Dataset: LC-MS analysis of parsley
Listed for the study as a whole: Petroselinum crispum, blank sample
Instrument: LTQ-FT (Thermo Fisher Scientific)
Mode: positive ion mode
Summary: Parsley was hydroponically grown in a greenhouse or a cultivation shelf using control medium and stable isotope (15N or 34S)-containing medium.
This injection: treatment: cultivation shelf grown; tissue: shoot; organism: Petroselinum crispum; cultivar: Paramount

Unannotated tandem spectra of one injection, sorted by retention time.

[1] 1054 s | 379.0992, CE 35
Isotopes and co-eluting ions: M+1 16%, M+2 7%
n,m/z,Abund
1,130.050,6
2,200.939,20
3,219.065,16
4,247.039,9
5,289.045,6
6,290.295,6
7,291.054,12
8,319.022,31
9,344.968,22
10,362.994,100

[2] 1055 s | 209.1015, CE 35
n,m/z,Abund
1,139.122,3
2,144.923,10
3,149.043,3
4,151.080,3
5,162.948,100
6,167.172,4
7,168.006,16
8,181.050,8
9,190.984,37
10,199.901,7

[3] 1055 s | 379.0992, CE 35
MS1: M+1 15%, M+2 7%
n,m/z,Abund
1,180.887,40
2,277.170,30
3,289.019,63
4,290.000,49
5,315.160,37
6,332.160,37
7,333.077,40
8,334.760,30
9,343.272,46
10,361.180,100

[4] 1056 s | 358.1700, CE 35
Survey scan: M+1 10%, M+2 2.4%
n,m/z,Abund
1,115.007,7
2,178.795,4
3,208.947,11
4,257.866,4
5,258.735,31
6,294.814,100
7,339.791,7
8,340.756,47

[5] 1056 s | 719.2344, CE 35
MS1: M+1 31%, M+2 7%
n,m/z,Abund
1,377.150,35
2,396.210,95
3,423.011,33
4,431.292,44
5,487.184,85
6,523.162,58
7,548.298,100
8,585.342,63
9,586.933,59
10,658.948,64

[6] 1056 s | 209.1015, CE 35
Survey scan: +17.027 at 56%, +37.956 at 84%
n,m/z,Abund
1,135.119,5
2,144.966,10
3,163.034,100
4,165.052,4
5,168.033,24
6,177.048,3
7,181.231,10
8,190.998,34
9,199.799,5

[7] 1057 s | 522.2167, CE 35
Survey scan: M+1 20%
n,m/z,Abund
1,165.025,17
2,182.095,100
3,314.101,3
4,352.118,4

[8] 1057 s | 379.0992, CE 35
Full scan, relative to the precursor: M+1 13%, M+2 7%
n,m/z,Abund
1,231.187,27
2,291.027,39
3,306.926,27
4,311.025,38
5,312.921,41
6,316.151,48
7,332.763,89
8,333.858,34
9,335.136,36
10,361.273,100

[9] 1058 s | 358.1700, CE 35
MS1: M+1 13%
n,m/z,Abund
1,115.016,6
2,162.996,3
3,208.811,14
4,258.767,42
5,294.223,22
6,294.943,100
7,339.826,12
8,340.669,55

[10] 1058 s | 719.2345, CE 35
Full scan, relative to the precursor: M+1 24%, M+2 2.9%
n,m/z,Abund
1,349.401,34
2,361.019,39
3,464.656,39
4,551.164,24
5,585.046,73
6,587.280,100
7,614.924,90
8,657.161,46
9,659.349,79
10,700.954,61

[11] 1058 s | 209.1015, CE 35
n,m/z,Abund
1,144.977,7
2,147.136,4
3,151.114,3
4,162.926,100
5,168.034,19
6,177.055,3
7,179.129,4
8,181.083,13
9,191.064,42
10,199.952,6

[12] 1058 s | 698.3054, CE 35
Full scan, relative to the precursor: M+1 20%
n,m/z,Abund
1,259.034,56
2,314.383,100
3,327.086,54
4,354.277,42
5,499.777,55
6,522.121,48
7,527.517,43
8,617.319,64
9,662.476,89
10,680.605,41

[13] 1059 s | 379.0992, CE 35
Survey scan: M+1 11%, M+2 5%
n,m/z,Abund
1,181.111,85
2,231.087,43
3,247.038,100
4,248.973,44
5,289.159,53
6,305.235,36
7,333.022,38
8,334.126,45
9,355.658,52
10,361.189,97

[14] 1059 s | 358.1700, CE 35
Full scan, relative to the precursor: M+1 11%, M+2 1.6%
n,m/z,Abund
1,114.954,9
2,150.083,4
3,178.819,3
4,208.911,11
5,257.714,5
6,258.774,40
7,294.311,25
8,294.965,100
9,340.301,43
10,341.013,26

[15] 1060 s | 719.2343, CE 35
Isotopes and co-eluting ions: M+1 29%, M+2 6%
n,m/z,Abund
1,252.760,11
2,379.088,60
3,395.341,19
4,472.923,26
5,525.043,100
6,537.181,10
7,581.015,30
8,583.401,15
9,584.926,30
10,701.761,9

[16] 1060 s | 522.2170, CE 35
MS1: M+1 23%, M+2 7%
n,m/z,Abund
1,164.972,14
2,182.061,100
3,314.091,3

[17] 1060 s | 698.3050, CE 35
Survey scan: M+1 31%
n,m/z,Abund
1,477.916,66
2,511.311,33
3,527.664,26
4,554.144,33
5,569.315,72
6,581.265,100
7,605.888,29
8,608.224,43
9,614.617,50
10,652.206,32

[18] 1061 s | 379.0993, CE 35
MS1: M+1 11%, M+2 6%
n,m/z,Abund
1,221.140,36
2,247.173,42
3,263.042,80
4,274.125,65
5,307.100,62
6,317.073,48
7,333.029,61
8,334.412,38
9,335.396,67
10,361.209,100

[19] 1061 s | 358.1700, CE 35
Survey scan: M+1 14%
n,m/z,Abund
1,114.966,8
2,208.990,11
3,257.927,8
4,258.788,36
5,294.310,27
6,294.964,100
7,340.656,61

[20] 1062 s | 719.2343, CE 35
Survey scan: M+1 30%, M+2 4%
n,m/z,Abund
1,359.242,13
2,394.794,7
3,527.214,23
4,537.390,18
5,542.718,29
6,585.044,100
7,586.370,8
8,615.216,56
9,701.227,7
10,702.129,16

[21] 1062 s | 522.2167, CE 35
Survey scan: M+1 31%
n,m/z,Abund
1,164.938,15
2,182.091,100

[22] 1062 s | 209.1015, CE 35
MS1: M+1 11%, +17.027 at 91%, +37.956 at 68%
n,m/z,Abund
1,144.962,6
2,149.034,5
3,163.010,100
4,164.987,4
5,167.006,7
6,167.951,28
7,181.019,13
8,191.096,46
9,193.066,5
10,200.000,9

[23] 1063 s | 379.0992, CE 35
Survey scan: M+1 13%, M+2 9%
n,m/z,Abund
1,108.940,50
2,181.072,88
3,247.052,56
4,277.234,51
5,289.131,44
6,290.332,39
7,333.190,66
8,347.857,42
9,360.012,100
10,361.088,89

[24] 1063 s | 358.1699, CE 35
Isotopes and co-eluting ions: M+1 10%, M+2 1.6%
n,m/z,Abund
1,114.947,7
2,150.074,4
3,208.917,10
4,257.985,6
5,258.794,31
6,294.882,100
7,339.419,4

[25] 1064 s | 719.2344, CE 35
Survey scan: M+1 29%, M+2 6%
n,m/z,Abund
1,287.299,17
2,395.297,33
3,435.004,30
4,497.336,100
5,511.033,18
6,557.095,56
7,585.120,57
8,601.349,24
9,654.992,14
10,683.327,14

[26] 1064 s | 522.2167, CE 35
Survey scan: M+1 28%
n,m/z,Abund
1,164.967,18
2,182.064,100

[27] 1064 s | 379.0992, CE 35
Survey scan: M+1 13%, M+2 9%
n,m/z,Abund
1,130.071,6
2,201.021,23
3,219.039,21
4,247.053,6
5,290.975,11
6,319.098,37
7,334.030,5
8,337.060,7
9,344.982,16
10,363.076,100

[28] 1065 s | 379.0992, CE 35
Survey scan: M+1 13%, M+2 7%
n,m/z,Abund
1,247.050,33
2,262.974,26
3,290.903,25
4,307.041,34
5,312.959,24
6,315.316,31
7,320.034,21
8,333.025,73
9,334.048,20
10,361.189,100

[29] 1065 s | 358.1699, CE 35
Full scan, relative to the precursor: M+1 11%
n,m/z,Abund
1,114.981,8
2,150.092,3
3,178.855,5
4,208.879,14
5,258.081,7
6,258.876,32
7,294.339,21
8,294.973,100
9,339.304,4
10,340.734,62

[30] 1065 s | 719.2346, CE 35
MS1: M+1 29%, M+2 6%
n,m/z,Abund
1,442.943,33
2,467.442,25
3,525.201,66
4,526.879,100
5,557.585,26
6,585.249,66
7,615.211,25
8,618.629,49
9,630.461,62
10,692.371,56

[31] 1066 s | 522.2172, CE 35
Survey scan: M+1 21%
n,m/z,Abund
1,165.048,12
2,182.105,100

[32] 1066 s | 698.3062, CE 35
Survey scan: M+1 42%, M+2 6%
n,m/z,Abund
1,253.970,61
2,449.087,100
3,452.461,43
4,524.080,89
5,592.991,63
6,599.865,49
7,608.126,37
8,634.001,65

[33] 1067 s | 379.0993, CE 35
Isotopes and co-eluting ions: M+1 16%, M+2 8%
n,m/z,Abund
1,180.997,46
2,247.037,39
3,276.955,51
4,289.048,47
5,313.134,69
6,320.894,38
7,333.068,100
8,342.899,40
9,350.878,45
10,360.310,66

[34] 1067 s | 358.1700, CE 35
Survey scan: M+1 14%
n,m/z,Abund
1,114.977,5
2,208.796,12
3,258.759,33
4,294.902,100
5,340.119,7
6,340.739,43

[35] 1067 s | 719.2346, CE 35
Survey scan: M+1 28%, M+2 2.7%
n,m/z,Abund
1,289.015,17
2,395.253,32
3,396.231,20
4,585.303,59
5,587.120,27
6,607.626,100
7,615.195,21
8,616.049,28
9,621.030,23
10,700.586,29

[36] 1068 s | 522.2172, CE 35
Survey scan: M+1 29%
n,m/z,Abund
1,165.011,17
2,181.972,100

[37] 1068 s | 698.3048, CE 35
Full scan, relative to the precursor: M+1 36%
n,m/z,Abund
1,255.199,62
2,446.057,17
3,480.993,18
4,483.086,41
5,504.370,58
6,515.011,18
7,531.369,100
8,567.333,59
9,593.477,81

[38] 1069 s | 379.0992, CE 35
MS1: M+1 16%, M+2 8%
n,m/z,Abund
1,180.974,90
2,181.989,21
3,231.105,39
4,243.150,33
5,245.976,34
6,289.004,37
7,313.019,29
8,333.221,72
9,351.320,26
10,361.100,100

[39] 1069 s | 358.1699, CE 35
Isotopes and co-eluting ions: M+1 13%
n,m/z,Abund
1,114.987,5
2,208.851,10
3,258.821,32
4,294.856,100
5,340.673,49

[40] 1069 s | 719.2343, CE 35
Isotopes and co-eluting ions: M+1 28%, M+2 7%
n,m/z,Abund
1,362.919,46
2,366.113,20
3,419.981,45
4,498.896,25
5,539.047,20
6,614.439,32
7,615.107,62
8,659.359,100
9,664.376,23
10,701.237,35

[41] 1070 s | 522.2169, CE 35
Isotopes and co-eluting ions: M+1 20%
n,m/z,Abund
1,164.983,14
2,182.113,100
3,314.062,4

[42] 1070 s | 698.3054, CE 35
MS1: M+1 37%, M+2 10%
n,m/z,Abund
1,317.001,100
2,522.132,34
3,528.544,73
4,536.136,72
5,541.091,91
6,594.305,47
7,617.898,23
8,623.487,24
9,648.234,67
10,652.289,82

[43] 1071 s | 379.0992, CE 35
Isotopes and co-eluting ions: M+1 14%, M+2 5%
n,m/z,Abund
1,247.234,100
2,254.959,44
3,269.272,46
4,277.002,46
5,289.099,49
6,291.205,43
7,332.911,42
8,361.160,44
9,367.435,39
10,369.652,45

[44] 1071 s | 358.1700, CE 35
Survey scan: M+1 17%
n,m/z,Abund
1,114.940,7
2,178.861,3
3,208.889,11
4,258.288,11
5,258.952,25
6,294.784,100
7,339.292,5
8,340.101,8
9,340.724,38

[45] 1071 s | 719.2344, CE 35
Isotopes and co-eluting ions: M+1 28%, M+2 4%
n,m/z,Abund
1,313.158,45
2,365.235,100
3,378.933,63
4,390.895,47
5,438.861,100
6,449.264,69
7,529.056,50
8,585.034,98
9,615.085,66
10,629.126,45

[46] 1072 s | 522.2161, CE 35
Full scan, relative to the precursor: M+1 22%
n,m/z,Abund
1,165.034,16
2,182.078,100

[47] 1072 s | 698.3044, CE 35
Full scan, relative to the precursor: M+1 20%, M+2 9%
n,m/z,Abund
1,312.979,26
2,490.208,100
3,516.257,43
4,608.137,34
5,651.006,66
6,661.360,22
7,680.033,79
8,681.255,20

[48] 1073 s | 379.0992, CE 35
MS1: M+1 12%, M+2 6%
n,m/z,Abund
1,180.892,48
2,243.117,23
3,247.052,53
4,263.090,24
5,275.324,41
6,290.950,19
7,319.243,40
8,333.186,32
9,343.062,22
10,360.822,100

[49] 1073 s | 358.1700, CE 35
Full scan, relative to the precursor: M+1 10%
n,m/z,Abund
1,114.987,9
2,162.993,3
3,208.781,16
4,226.035,3
5,240.756,3
6,257.792,7
7,258.778,41
8,295.010,100
9,339.743,5
10,340.676,65

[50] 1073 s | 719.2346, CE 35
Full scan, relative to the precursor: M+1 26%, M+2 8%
n,m/z,Abund
1,214.935,40
2,365.171,36
3,367.272,26
4,395.317,23
5,464.700,24
6,527.349,28
7,587.018,39
8,696.980,38
9,702.486,48
10,707.987,100

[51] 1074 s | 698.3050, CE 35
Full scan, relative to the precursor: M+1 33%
n,m/z,Abund
1,446.323,78
2,521.095,18
3,606.702,80
4,608.163,32
5,651.723,100
6,654.146,67
7,680.221,76

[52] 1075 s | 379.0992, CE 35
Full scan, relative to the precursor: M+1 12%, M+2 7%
n,m/z,Abund
1,180.993,23
2,214.998,16
3,242.940,49
4,247.098,50
5,282.728,22
6,314.887,28
7,318.952,16
8,322.893,20
9,332.692,16
10,361.218,100

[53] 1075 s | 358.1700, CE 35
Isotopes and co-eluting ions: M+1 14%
n,m/z,Abund
1,114.979,7
2,150.042,3
3,178.803,3
4,208.854,15
5,258.131,11
6,258.918,35
7,294.313,24
8,294.966,100
9,339.789,8
10,340.664,58

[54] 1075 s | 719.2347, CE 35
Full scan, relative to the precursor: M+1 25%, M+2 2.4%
n,m/z,Abund
1,246.999,32
2,359.742,60
3,379.347,52
4,395.322,61
5,464.702,65
6,494.711,37
7,585.053,55
8,599.333,47
9,672.347,100
10,701.309,82

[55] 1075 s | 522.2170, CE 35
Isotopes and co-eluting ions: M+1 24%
n,m/z,Abund
1,164.966,18
2,181.983,100
3,313.998,5

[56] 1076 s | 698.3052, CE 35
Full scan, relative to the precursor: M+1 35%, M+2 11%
n,m/z,Abund
1,490.025,40
2,518.594,50
3,564.471,100
4,566.158,96
5,567.063,73
6,568.960,90
7,593.823,43
8,599.549,63
9,661.666,63
10,662.368,55

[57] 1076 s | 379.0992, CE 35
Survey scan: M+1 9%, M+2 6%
n,m/z,Abund
1,181.032,70
2,231.203,21
3,247.106,25
4,276.213,17
5,277.079,20
6,290.103,26
7,331.399,24
8,333.128,39
9,360.079,19
10,361.211,100

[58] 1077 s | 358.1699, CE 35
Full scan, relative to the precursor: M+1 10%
n,m/z,Abund
1,115.036,6
2,208.967,12
3,241.065,4
4,257.999,3
5,258.838,31
6,294.253,17
7,295.021,100
8,339.861,8
9,340.729,51

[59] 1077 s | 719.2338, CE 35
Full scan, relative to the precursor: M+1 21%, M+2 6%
n,m/z,Abund
1,352.956,45
2,363.139,18
3,378.321,28
4,496.966,20
5,522.821,31
6,585.200,63
7,587.276,87
8,604.890,33
9,629.436,51
10,701.561,100

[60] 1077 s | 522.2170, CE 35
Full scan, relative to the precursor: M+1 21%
n,m/z,Abund
1,165.048,15
2,182.042,100
